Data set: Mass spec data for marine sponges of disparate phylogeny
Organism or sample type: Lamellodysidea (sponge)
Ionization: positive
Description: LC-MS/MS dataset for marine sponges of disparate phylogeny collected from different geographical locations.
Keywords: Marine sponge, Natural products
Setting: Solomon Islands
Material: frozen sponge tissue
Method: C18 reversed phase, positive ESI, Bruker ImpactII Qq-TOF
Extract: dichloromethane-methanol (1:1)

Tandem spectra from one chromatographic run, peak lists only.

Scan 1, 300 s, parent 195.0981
#1 165.0885 = 100
#2 193.1781 = 18

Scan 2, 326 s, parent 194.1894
#1 192.1745 = 28
#2 194.1897 = 100

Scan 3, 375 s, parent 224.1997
#1 96.0802 = 4
#2 224.2004 = 100

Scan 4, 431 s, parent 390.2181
#1 207.0990 = 6
#2 214.1204 = 10
#3 388.2038 = 5
#4 388.2843 = 5
#5 390.2195 = 100

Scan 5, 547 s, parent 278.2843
#1 84.0812 = 29
#2 190.9354 = 5
#3 278.2844 = 100

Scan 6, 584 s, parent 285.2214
#1 81.0706 = 17
#2 95.0859 = 20
#3 252.2690 = 60
#4 270.2796 = 100
#5 285.2215 = 53

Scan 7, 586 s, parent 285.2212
#1 95.0864 = 18
#2 252.2693 = 72
#3 270.2794 = 100
#4 285.2216 = 25

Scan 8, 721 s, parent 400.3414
#1 85.0282 = 39
#2 400.3412 = 100

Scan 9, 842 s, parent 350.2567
#1 95.0852 = 30
#2 239.2357 = 77
#3 313.2731 = 100
#4 314.2777 = 24
#5 331.2837 = 23
#6 335.2923 = 26
#7 350.2564 = 97

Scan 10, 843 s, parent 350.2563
#1 239.2374 = 71
#2 313.2723 = 100
#3 335.2923 = 46
#4 350.2575 = 98

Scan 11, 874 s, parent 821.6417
#1 175.1105 = 5
#2 184.0720 = 32
#3 191.1060 = 25
#4 378.2980 = 8
#5 393.3143 = 16
#6 411.3247 = 100
#7 412.3279 = 26
#8 463.3177 = 5
#9 465.3326 = 4
#10 818.5981 = 5
#11 819.6044 = 5

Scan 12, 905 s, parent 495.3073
#1 355.2238 = 13
#2 495.3073 = 100

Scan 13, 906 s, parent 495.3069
#1 355.2229 = 11
#2 495.3071 = 100

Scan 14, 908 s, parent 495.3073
#1 355.2243 = 10
#2 495.3071 = 100

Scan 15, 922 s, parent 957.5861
#1 515.2443 = 2
#2 533.2534 = 100
#3 534.2568 = 35
#4 535.2643 = 10
#5 536.2698 = 2

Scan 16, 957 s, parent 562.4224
#1 76.0759 = 5
#2 156.0415 = 3
#3 212.0681 = 3
#4 390.4099 = 3
#5 460.2223 = 2
#6 461.2318 = 4
#7 463.2123 = 3
#8 476.2556 = 10
#9 477.2294 = 3
#10 477.2612 = 7
#11 478.2366 = 4
#12 487.2495 = 2
#13 503.2444 = 9
#14 504.2505 = 10
#15 505.2578 = 5
#16 515.2427 = 6
#17 533.2531 = 4
#18 536.2409 = 5
#19 537.2841 = 5
#20 546.4274 = 4
#21 547.2689 = 12
#22 550.2566 = 3
#23 562.4213 = 100

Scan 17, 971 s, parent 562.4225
#1 562.4219 = 100

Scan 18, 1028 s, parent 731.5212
#1 184.0733 = 74
#2 628.5176 = 5
#3 729.5523 = 8
#4 731.5213 = 100

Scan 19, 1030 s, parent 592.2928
#1 129.0546 = 6
#2 236.2374 = 13
#3 313.2745 = 5
#4 435.3841 = 8
#5 449.3992 = 34
#6 450.4033 = 10
#7 451.4138 = 5
#8 490.2249 = 73
#9 491.2271 = 22
#10 560.2659 = 5
#11 590.4171 = 7
#12 592.2919 = 100

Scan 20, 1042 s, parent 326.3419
#1 88.0763 = 5
#2 102.0915 = 5
#3 324.2536 = 18
#4 326.3417 = 100

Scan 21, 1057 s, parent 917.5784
#1 184.0737 = 8
#2 480.2519 = 5
#3 503.2446 = 11
#4 504.2473 = 4
#5 520.2465 = 2
#6 521.2547 = 8
#7 522.2573 = 3
#8 547.2353 = 2
#9 552.2729 = 18
#10 553.2780 = 5
#11 565.2449 = 22
#12 566.2481 = 7
#13 579.2604 = 51
#14 580.2655 = 26
#15 581.2696 = 6
#16 606.2479 = 9
#17 607.2551 = 28
#18 608.2596 = 9
#19 609.2605 = 3
#20 639.2823 = 44
#21 640.2852 = 17
#22 641.2880 = 3
#23 799.5530 = 5
#24 800.5587 = 3
#25 858.5651 = 2
#26 885.5530 = 9
#27 886.5566 = 5
#28 917.5793 = 100

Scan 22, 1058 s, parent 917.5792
#1 184.0739 = 5
#2 480.2524 = 4
#3 503.2452 = 11
#4 504.2483 = 4
#5 520.2479 = 2
#6 521.2545 = 9
#7 522.2574 = 3
#8 547.2345 = 3
#9 552.2740 = 17
#10 553.2773 = 5
#11 565.2457 = 22
#12 566.2485 = 7
#13 579.2609 = 51
#14 580.2652 = 25
#15 581.2693 = 6
#16 606.2478 = 9
#17 607.2559 = 29
#18 608.2588 = 10
#19 639.2824 = 44
#20 640.2866 = 18
#21 641.2889 = 4
#22 799.5517 = 5
#23 800.5572 = 3
#24 858.5674 = 2
#25 885.5538 = 9
#26 886.5581 = 5
#27 887.5598 = 2
#28 917.5793 = 100

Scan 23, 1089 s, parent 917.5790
#1 184.0743 = 2
#2 480.2520 = 5
#3 503.2448 = 12
#4 504.2473 = 4
#5 520.2461 = 3
#6 521.2548 = 9
#7 522.2582 = 3
#8 547.2333 = 4
#9 552.2731 = 18
#10 553.2768 = 6
#11 565.2452 = 25
#12 566.2488 = 8
#13 579.2607 = 56
#14 580.2650 = 28
#15 581.2695 = 7
#16 606.2474 = 11
#17 607.2549 = 30
#18 608.2579 = 11
#19 639.2816 = 50
#20 640.2852 = 20
#21 641.2877 = 4
#22 799.5511 = 5
#23 800.5558 = 2
#24 843.5441 = 2
#25 858.5657 = 2
#26 885.5524 = 10
#27 886.5572 = 6
#28 917.5781 = 100

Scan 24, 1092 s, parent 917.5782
#1 184.0739 = 3
#2 480.2520 = 6
#3 503.2444 = 16
#4 504.2481 = 5
#5 520.2460 = 4
#6 521.2546 = 11
#7 522.2580 = 4
#8 547.2347 = 3
#9 552.2732 = 23
#10 553.2767 = 8
#11 565.2446 = 31
#12 566.2483 = 10
#13 579.2605 = 68
#14 580.2649 = 33
#15 581.2684 = 9
#16 606.2477 = 14
#17 607.2551 = 38
#18 608.2583 = 14
#19 609.2602 = 3
#20 639.2816 = 62
#21 640.2844 = 24
#22 641.2877 = 5
#23 799.5527 = 6
#24 800.5560 = 4
#25 858.5659 = 3
#26 885.5541 = 11
#27 886.5559 = 7
#28 917.5790 = 100

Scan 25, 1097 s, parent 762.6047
#1 86.0969 = 2
#2 104.1075 = 15
#3 132.1020 = 4
#4 184.0734 = 100
#5 185.0762 = 5
#6 760.6027 = 2
#7 762.6106 = 18

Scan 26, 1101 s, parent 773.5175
#1 184.0735 = 100
#2 185.0766 = 6
#3 495.2935 = 18
#4 496.2981 = 5
#5 519.2935 = 9
#6 770.6039 = 4
#7 773.5190 = 78

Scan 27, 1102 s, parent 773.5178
#1 86.0967 = 3
#2 104.1070 = 5
#3 168.0791 = 4
#4 184.0735 = 100
#5 185.0762 = 7
#6 495.2931 = 13
#7 496.2959 = 4
#8 519.2933 = 4
#9 770.6137 = 3
#10 773.5179 = 34

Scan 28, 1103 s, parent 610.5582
#1 173.1327 = 4
#2 236.2375 = 5
#3 327.2311 = 4
#4 610.5561 = 100

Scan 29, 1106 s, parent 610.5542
#1 173.1328 = 4
#2 283.2644 = 14
#3 327.2308 = 5
#4 608.5372 = 4
#5 610.5580 = 100

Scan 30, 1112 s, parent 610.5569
#1 173.1318 = 6
#2 283.2640 = 5
#3 327.2311 = 7
#4 391.3368 = 7
#5 610.5575 = 100

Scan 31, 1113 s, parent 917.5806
#1 503.2453 = 11
#2 521.2555 = 7
#3 552.2749 = 17
#4 553.2765 = 6
#5 565.2465 = 19
#6 566.2508 = 10
#7 579.2613 = 50
#8 580.2648 = 30
#9 581.2715 = 6
#10 606.2489 = 10
#11 607.2557 = 28
#12 608.2593 = 10
#13 639.2818 = 47
#14 640.2853 = 22
#15 641.2878 = 6
#16 799.5546 = 5
#17 885.5554 = 9
#18 886.5588 = 6
#19 917.5788 = 100

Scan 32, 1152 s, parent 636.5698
#1 173.1325 = 5
#2 189.1638 = 4
#3 191.1784 = 5
#4 636.5717 = 100

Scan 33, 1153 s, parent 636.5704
#1 173.1324 = 5
#2 191.1799 = 4
#3 636.5723 = 100

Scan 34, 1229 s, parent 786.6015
#1 86.0965 = 3
#2 184.0730 = 100
#3 185.0752 = 6
#4 196.0732 = 6
#5 786.6002 = 11

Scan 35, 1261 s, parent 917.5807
#1 551.2643 = 100
#2 552.2697 = 57
#3 553.2751 = 15
#4 579.2579 = 4
#5 607.2544 = 5
#6 639.2806 = 17
#7 640.2845 = 8
#8 830.5702 = 5
#9 831.5710 = 4
#10 917.5771 = 48

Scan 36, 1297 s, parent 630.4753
#1 125.0957 = 1
#2 140.0369 = 74
#3 141.0393 = 3
#4 142.0331 = 3
#5 264.1256 = 100
#6 265.1286 = 13
#7 266.1237 = 4
#8 282.1365 = 1
#9 630.4747 = 2

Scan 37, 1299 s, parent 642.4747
#1 81.0699 = 3
#2 95.0856 = 1
#3 97.1013 = 2
#4 107.0853 = 2
#5 109.1014 = 1
#6 123.1159 = 2
#7 125.0958 = 2
#8 126.0216 = 6
#9 133.1012 = 2
#10 140.0371 = 78
#11 141.0399 = 3
#12 142.0338 = 3
#13 151.1111 = 3
#14 250.1101 = 5
#15 264.1259 = 100
#16 265.1289 = 14
#17 266.1242 = 4
#18 276.1257 = 19
#19 277.1295 = 3
#20 278.1416 = 3
#21 282.1353 = 2
#22 389.3215 = 2
#23 503.4473 = 4
#24 504.4510 = 2
#25 642.4772 = 2

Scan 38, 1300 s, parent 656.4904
#1 97.1009 = 1
#2 125.0958 = 1
#3 140.0371 = 70
#4 141.0402 = 2
#5 142.0333 = 3
#6 162.0196 = 2
#7 264.1259 = 100
#8 265.1295 = 12
#9 266.1239 = 4
#10 276.1263 = 1
#11 282.1368 = 2

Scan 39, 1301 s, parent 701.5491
#1 140.0374 = 69
#2 142.0335 = 3
#3 165.1264 = 3
#4 264.1262 = 100
#5 265.1295 = 12
#6 266.1249 = 4
#7 304.1583 = 4
#8 308.0904 = 4
#9 656.4914 = 10
#10 657.4951 = 4
#11 701.5535 = 6

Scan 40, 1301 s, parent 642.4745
#1 81.0699 = 3
#2 109.1009 = 4
#3 123.1162 = 3
#4 126.0216 = 6
#5 129.0537 = 4
#6 133.1008 = 3
#7 140.0373 = 84
#8 151.1120 = 4
#9 250.1099 = 5
#10 264.1259 = 100
#11 265.1297 = 13
#12 266.1238 = 4
#13 276.1263 = 17
#14 278.1414 = 5
#15 503.4460 = 21
#16 504.4502 = 6

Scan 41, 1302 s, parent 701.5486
#1 140.0371 = 79
#2 184.0731 = 4
#3 264.1262 = 100
#4 265.1292 = 12
#5 266.1255 = 4
#6 308.0913 = 11
#7 656.4930 = 12
#8 657.4966 = 4
#9 701.5508 = 6

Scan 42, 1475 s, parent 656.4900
#1 140.0371 = 70
#2 141.0388 = 3
#3 142.0335 = 3
#4 264.1260 = 100
#5 265.1292 = 14
#6 266.1257 = 3
#7 282.1360 = 2

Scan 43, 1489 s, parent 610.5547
#1 173.1312 = 3
#2 404.3861 = 4
#3 610.5545 = 100

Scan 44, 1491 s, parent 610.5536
#1 236.2365 = 4
#2 610.5546 = 100
